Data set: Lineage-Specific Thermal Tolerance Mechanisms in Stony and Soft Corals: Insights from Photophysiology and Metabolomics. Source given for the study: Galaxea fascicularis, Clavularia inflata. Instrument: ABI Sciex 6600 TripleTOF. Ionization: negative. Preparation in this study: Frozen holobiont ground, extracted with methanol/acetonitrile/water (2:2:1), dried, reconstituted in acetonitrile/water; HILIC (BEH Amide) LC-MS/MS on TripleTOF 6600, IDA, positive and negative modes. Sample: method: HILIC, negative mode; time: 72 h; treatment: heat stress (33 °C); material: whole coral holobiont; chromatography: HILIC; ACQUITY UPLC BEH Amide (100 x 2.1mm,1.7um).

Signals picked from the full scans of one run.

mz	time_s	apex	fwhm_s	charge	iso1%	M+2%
99.925	1	1.8e4	24	-	-	-
311.165	3	1.5e3	3	-	-	-
94.980	4	1.5e4	23	-	-	-
249.723	6	1.7e3	4	-	-	-
316.916	8	4.4e3	7	-	-	-
96.960	8	4.3e3	3	-	-	-
157.122	9	1.7e4	24	-	-	-
316.918	11	4.1e3	9	-	-	-
485.134	12	2.1e3	3	1	32	-
289.085	13	1.1e4	2	1	21	-
154.946	14	1.1e4	23	-	-	-
317.080	14	2.3e3	2	-	-	-
486.872	16	2.6e3	17	-	-	-
571.847	16	1.8e3	16	-	-	-
605.157	16	1.4e3	3	-	-	-
409.106	17	1.0e4	2	1	22	-
472.102	17	1.7e3	2	-	-	-
502.848	18	2.3e3	5	-	-	-
374.878	18	1.6e3	8	-	-	-
249.721	18	1.4e3	8	-	-	-
63.993	20	2.7e3	21	-	-	-
351.721	21	2.5e4	3	3	60	-
384.940	21	2.5e4	3	-	-	-
451.975	21	1.8e4	3	-	-	-
385.938	21	1.6e4	3	-	-	-
356.989	21	1.5e4	3	-	-	-
334.377	21	1.3e4	3	-	-	-
470.848	21	1.2e4	3	-	-	-
213.055	21	1.2e4	3	-	-	-
472.845	21	1.2e4	3	-	-	-
422.478	21	1.0e4	3	-	-	-
407.433	21	9.4e3	3	-	-	-
386.936	21	7.2e3	3	-	-	-
343.383	21	6.8e3	3	-	-	-
488.106	21	6.0e3	3	-	-	-
656.952	21	6.0e3	3	-	-	-
325.070	21	4.8e3	3	-	-	-
896.911	21	4.6e3	3	-	-	-
650.960	21	4.3e3	3	-	-	-
442.004	21	3.8e3	3	-	-	-
